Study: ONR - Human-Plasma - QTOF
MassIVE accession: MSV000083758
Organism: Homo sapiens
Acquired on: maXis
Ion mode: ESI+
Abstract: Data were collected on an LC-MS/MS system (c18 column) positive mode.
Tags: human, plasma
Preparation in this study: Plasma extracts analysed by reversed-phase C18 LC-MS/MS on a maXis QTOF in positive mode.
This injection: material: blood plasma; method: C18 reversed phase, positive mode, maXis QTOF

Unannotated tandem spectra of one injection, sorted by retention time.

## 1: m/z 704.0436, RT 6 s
#peak_mz|Abundance
644.0090|100.0
645.0146|13.7
602.0148|7.2
646.0155|4.4
84.9588|4.2

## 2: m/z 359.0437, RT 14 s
#peak_mz|Abundance
269.0488|100.0
359.0439|67.1
301.0387|44.2
199.9905|38.2
204.0246|27.9
132.0034|22.3
255.0331|22.0
257.0493|16.3
146.0189|13.2
270.0520|9.1
226.0065|8.1
287.0586|7.6
126.9742|7.0
315.0535|6.9
175.0453|5.6
243.0340|5.3
160.0345|5.3
189.0630|4.1
283.0280|3.6
144.9857|3.4
302.0388|3.2
203.0754|3.1
271.0624|3.0
178.0103|2.7
205.0269|2.6
241.0196|2.5
256.0332|2.3
171.9929|2.2

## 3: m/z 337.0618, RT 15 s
#peak_mz|Abundance
337.0620|100.0
204.0244|73.3
279.0567|69.0
132.0036|58.4
146.0195|34.2
203.0764|30.3
178.0088|26.4
175.0451|25.8
233.0509|18.2
138.0530|13.6
261.0461|12.2
221.0514|11.7
160.0343|11.2
217.0566|10.0
189.0603|7.7
235.0665|7.6
247.0653|7.4
221.0882|7.0
280.0605|6.8
182.0444|5.9
191.0780|5.5
103.9848|4.3
203.0414|4.3
190.0088|4.3
293.0702|4.1
205.0288|3.8
147.0243|3.5
204.0790|3.5

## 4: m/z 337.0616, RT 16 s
#peak_mz|Abundance
337.0617|100.0
204.0240|74.9
279.0565|58.6
146.0188|58.4
132.0034|54.1
178.0090|32.3
203.0766|31.6
233.0506|20.7
175.0458|19.0
138.0534|17.5
261.0463|14.7
221.0503|11.5
160.0345|10.7
217.0586|10.4
235.0690|8.6
247.0633|8.2
205.0281|7.3
221.0867|6.8
280.0591|5.6
204.0801|4.6
203.0403|4.1
189.0610|4.0
174.0123|3.8
103.9841|3.6
182.0400|3.4
120.0047|3.1
154.0141|3.1
176.0445|3.0

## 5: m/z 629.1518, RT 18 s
#peak_mz|Abundance
337.0617|100.0
338.0659|12.2
315.0814|10.2
160.0608|3.6
293.0967|3.2
247.0646|2.9
204.0232|2.1
339.0675|2.0
331.0476|1.9
279.0594|1.5
353.0329|1.4
132.0038|1.1

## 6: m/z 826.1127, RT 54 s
#peak_mz|Abundance
622.0292|100.0
188.0705|29.9
623.0324|16.8
205.0978|13.5
189.0731|5.6
624.0347|2.4
249.0627|2.1
540.0019|1.8
206.0981|1.4
146.0608|1.2
159.0926|1.0

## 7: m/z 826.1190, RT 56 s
#peak_mz|Abundance
622.0295|100.0
188.0708|33.6
623.0320|14.2
205.0967|12.7
189.0731|3.7
206.1018|2.3
624.0284|1.4
540.0125|1.4
146.0603|1.3

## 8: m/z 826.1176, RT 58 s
#peak_mz|Abundance
622.0293|100.0
188.0709|32.2
623.0338|16.7
205.0975|13.0
189.0746|5.3
206.1027|2.6
624.0334|2.6
146.0596|2.6
249.0606|1.4
159.0921|1.4
540.0035|1.3
227.0789|1.1
144.0798|1.1

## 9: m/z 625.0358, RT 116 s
#peak_mz|Abundance
622.0288|100.0
623.0316|17.5
540.0064|11.4
477.9900|4.6
558.0178|3.6
393.9717|2.6
455.9882|2.2
475.9930|2.1
413.9769|1.7
541.0095|1.5
415.9722|1.3
331.9551|1.2

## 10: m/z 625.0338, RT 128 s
#peak_mz|Abundance
622.0288|100.0
623.0312|17.8
540.0067|11.4
477.9884|4.0
558.0162|3.3
475.9932|2.7
393.9704|2.3
455.9871|2.2
415.9724|1.8
413.9782|1.6
541.0067|1.6
331.9535|1.2
351.9615|1.0

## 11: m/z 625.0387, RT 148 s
#peak_mz|Abundance
622.0292|100.0
623.0322|16.9
540.0062|10.9
477.9891|3.9
558.0172|3.3
475.9950|2.3
455.9881|2.2
393.9717|2.2
541.0090|1.6
413.9772|1.5
415.9727|1.3
331.9550|1.1

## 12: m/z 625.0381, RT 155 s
#peak_mz|Abundance
622.0284|100.0
623.0315|16.9
540.0056|11.4
477.9885|4.6
558.0170|3.6
475.9937|2.4
393.9718|2.1
455.9876|1.9
415.9745|1.7
541.0078|1.5
413.9773|1.5
331.9530|1.1

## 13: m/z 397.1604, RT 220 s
#peak_mz|Abundance
397.1601|100.0
361.1830|6.2
209.0402|2.7

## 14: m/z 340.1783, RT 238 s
#peak_mz|Abundance
209.0754|100.0

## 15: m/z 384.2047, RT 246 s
#peak_mz|Abundance
205.1312|100.0
178.1199|15.6
183.1481|13.2
384.2038|7.7
156.1387|7.4
206.1344|6.0
72.0825|1.8

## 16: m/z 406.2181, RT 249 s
#peak_mz|Abundance
406.2176|100.0
246.1848|13.7
89.0599|9.1
403.2084|6.2
136.9229|5.5
145.0184|5.2
144.0770|4.5
154.9295|4.4

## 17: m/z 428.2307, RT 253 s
#peak_mz|Abundance
428.2308|100.0
425.2252|8.3
425.7258|5.9
426.2186|4.3
144.0812|3.9

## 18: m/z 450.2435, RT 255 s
#peak_mz|Abundance
450.2441|100.0
447.2320|10.9
447.7374|6.8
448.2383|5.4
277.0999|2.8
89.0619|2.7
133.0859|2.7
384.8557|2.2

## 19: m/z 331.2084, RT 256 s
#peak_mz|Abundance
331.2094|100.0
255.1112|37.2
227.1172|12.9
191.0829|4.6
212.0999|4.2
256.1181|3.2
227.0837|3.2
162.0783|3.2
273.1224|3.1
283.1028|3.1
329.2010|2.9
226.0709|2.7
210.0959|2.6
301.1130|2.6
241.0969|2.5
240.0902|2.5
160.0752|2.3
173.0692|2.3
269.0960|2.2

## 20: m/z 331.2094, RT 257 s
#peak_mz|Abundance
331.2084|100.0
255.1130|35.1
329.1946|9.4
240.0901|7.6
227.1198|6.6
241.0953|3.4
228.1221|3.3
210.0932|2.8
256.1161|2.8
212.0988|2.6
149.1315|2.5
182.0970|2.3
301.1125|2.0
227.0803|2.0

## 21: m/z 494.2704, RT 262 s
#peak_mz|Abundance
494.2701|100.0
491.1618|27.1
332.2233|12.4
492.2883|8.9
492.1657|6.9
464.2621|6.8
385.0547|6.1
439.1516|5.0

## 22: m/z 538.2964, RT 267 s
#peak_mz|Abundance
538.2960|100.0
535.2888|6.9
371.1653|3.0
182.0526|2.8
144.0779|2.2

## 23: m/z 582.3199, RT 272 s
#peak_mz|Abundance
582.3206|100.0
164.9197|4.2
175.0359|3.6

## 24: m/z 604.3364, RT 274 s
#peak_mz|Abundance
604.3354|100.0
299.1394|6.1
133.0901|3.7

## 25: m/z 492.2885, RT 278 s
#peak_mz|Abundance
492.2946|100.0
328.2293|9.4

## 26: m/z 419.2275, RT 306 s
#peak_mz|Abundance
129.0547|100.0
111.0448|85.6
201.1117|82.6
101.0611|47.4
183.1004|20.7
202.1150|10.5
83.0502|9.1
274.2161|7.5
130.0562|6.8
275.2194|5.1
255.1553|4.5
292.2310|4.4
147.0618|4.1
102.0635|3.7

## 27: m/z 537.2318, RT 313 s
#peak_mz|Abundance
359.2572|100.0
360.2571|32.3
535.2805|10.8
199.0203|10.1
377.2700|7.9
534.2566|4.5
535.3430|4.3
154.9344|4.2
361.2593|4.2
208.1387|4.1
518.3202|4.0
401.2643|4.0

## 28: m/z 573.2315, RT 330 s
#peak_mz|Abundance
397.1979|100.0
379.1870|47.4
398.2035|32.6
401.2284|19.4
380.1896|14.5
573.2252|11.5
383.2214|7.8
399.2027|5.2
315.1215|4.7
571.2857|4.5

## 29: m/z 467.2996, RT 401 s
#peak_mz|Abundance
467.2961|100.0
465.2824|11.9
193.0832|5.4

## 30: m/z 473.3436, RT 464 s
#peak_mz|Abundance
473.3441|100.0
140.0381|26.4
343.2231|3.9
355.2150|3.8
337.2021|2.9
402.2744|2.9
123.0426|2.8

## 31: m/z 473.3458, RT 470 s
#peak_mz|Abundance
473.3452|100.0
355.2188|6.9
345.2383|4.9

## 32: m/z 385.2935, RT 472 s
#peak_mz|Abundance
385.2925|100.0
297.2798|11.1
324.3286|9.4
325.3314|7.2

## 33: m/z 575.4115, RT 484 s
#peak_mz|Abundance
575.4106|100.0
135.0029|2.4
123.1174|2.1
80.9505|2.0
516.2553|2.0
283.1118|1.9

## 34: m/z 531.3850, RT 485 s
#peak_mz|Abundance
531.3885|100.0
305.1691|4.4
529.3539|2.8
361.2386|2.5
307.1844|2.0
345.2502|1.9

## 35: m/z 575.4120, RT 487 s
#peak_mz|Abundance
575.4117|100.0
573.3741|5.2
134.9998|4.9

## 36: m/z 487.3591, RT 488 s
#peak_mz|Abundance
487.3597|100.0
375.1737|33.1
319.1095|19.6
263.0469|9.7
320.1129|7.6
376.1759|5.1
95.0874|4.1
343.2195|4.1
485.3273|3.4
83.0863|3.1
431.2369|3.1
319.2626|2.8
157.0957|2.6

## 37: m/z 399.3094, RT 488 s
#peak_mz|Abundance
399.3085|100.0
311.2933|12.4
343.2198|9.6

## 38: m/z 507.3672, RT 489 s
#peak_mz|Abundance
507.3681|100.0
339.2498|51.5
505.3524|37.1
331.2231|29.3
375.1619|18.9
454.2214|15.9

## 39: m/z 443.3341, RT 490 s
#peak_mz|Abundance
443.3344|100.0
389.3430|45.5
390.3490|10.1
125.0949|5.4
95.0833|5.1
121.0992|5.0
361.3456|4.6
139.1135|4.2
329.2089|4.2
135.1155|4.1
133.1033|3.8
147.1184|3.8
161.1337|3.5
263.1995|3.3
263.2387|3.3
163.1442|3.2
259.2469|3.1

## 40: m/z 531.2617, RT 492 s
#peak_mz|Abundance
531.2612|100.0
361.2350|7.9
376.1829|5.0
375.1719|3.5
529.3401|2.5
289.1768|2.3
431.2403|2.0
181.0855|1.7
283.1144|1.6
197.0759|1.5
223.1036|1.4

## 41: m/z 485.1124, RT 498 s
#peak_mz|Abundance
375.1734|100.0
319.1113|75.0
263.0482|45.1
153.1275|24.5
485.1090|20.1
376.1741|17.9
135.1158|13.1
451.3103|12.8
431.2344|8.5
371.2528|6.4
147.1167|6.3
264.0468|5.1
181.1634|4.3

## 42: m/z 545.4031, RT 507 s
#peak_mz|Abundance
545.4027|100.0
331.2109|4.6
389.2592|4.1
123.0401|2.7

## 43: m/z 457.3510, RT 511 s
#peak_mz|Abundance
457.3507|100.0
343.2238|19.1
344.2230|6.6
345.2361|5.8
121.0998|3.4
123.0435|3.4

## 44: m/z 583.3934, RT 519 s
#peak_mz|Abundance
583.3934|100.0
581.3663|7.7
580.5992|6.5
197.0767|4.8

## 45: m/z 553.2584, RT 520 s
#peak_mz|Abundance
550.6285|100.0
553.2567|64.7
551.6340|49.9
298.3480|4.9
175.0364|3.2
267.1205|2.5
155.0716|2.1
419.1836|1.9

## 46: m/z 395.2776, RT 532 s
#peak_mz|Abundance
395.2755|100.0
174.9904|40.2
189.0059|23.8
173.0116|21.6
158.9953|21.3
181.0516|14.9
116.9849|14.6
331.1753|14.3
201.1489|13.6
198.9995|12.6
184.9857|12.1
379.3185|12.0
170.9957|11.2
209.0829|11.0
313.1647|10.8
199.0259|10.6
185.0099|10.1
229.1811|9.8
153.0195|8.9
130.9990|7.8
393.1847|7.8
156.9836|7.7
176.9832|7.6
191.0182|7.5
349.1877|7.4
118.9675|7.3
237.1137|6.6
128.9630|6.6

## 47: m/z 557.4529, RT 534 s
#peak_mz|Abundance
301.2120|100.0
302.2158|17.0
513.3479|1.7
311.2970|1.3
337.2372|1.2
303.2171|1.2
319.2253|1.2
197.0794|1.2
195.0977|1.2
514.3553|1.2
209.0808|1.1
137.0618|1.1
301.1649|1.0

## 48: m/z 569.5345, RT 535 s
#peak_mz|Abundance
569.5342|100.0
551.5212|12.6
317.2542|8.0
113.0797|6.0
552.5278|5.0
313.2950|4.2
99.0625|4.1
117.0735|4.0
117.0374|3.4
131.0884|3.2
535.3361|3.2
331.3035|2.9
553.5326|2.6
567.3841|2.5
101.0427|2.4
318.2508|2.4
123.0425|2.3
567.3546|2.3
314.2934|2.2
95.0868|2.1
193.0828|1.9
61.0114|1.9
536.3369|1.8
566.6238|1.7
115.0584|1.7
295.2820|1.6
109.1028|1.6
299.2367|1.5

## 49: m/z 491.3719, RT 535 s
#peak_mz|Abundance
491.3710|100.0
489.3523|14.0
123.0419|10.0
209.0787|4.6
197.0799|4.5
211.0983|3.0
433.3261|2.9
140.0668|2.9
179.0677|2.8
80.9495|2.6
183.0606|2.6
125.0976|2.5
256.8186|2.3
267.1164|2.3
281.1394|2.3
137.0568|2.2

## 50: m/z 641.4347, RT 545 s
#peak_mz|Abundance
641.4333|100.0
311.2982|31.4
283.2640|30.1
638.6088|8.7
639.6096|7.4
213.1134|4.9
284.2690|4.6
312.2938|4.5
181.0808|4.0

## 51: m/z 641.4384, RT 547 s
#peak_mz|Abundance
641.4357|100.0
311.2938|14.9
283.2659|14.6
607.3935|9.7
209.0775|5.6
284.2719|4.2
638.6139|3.8
312.3078|3.5
95.0843|3.1
196.8612|3.0
639.6074|3.0
181.0879|2.9
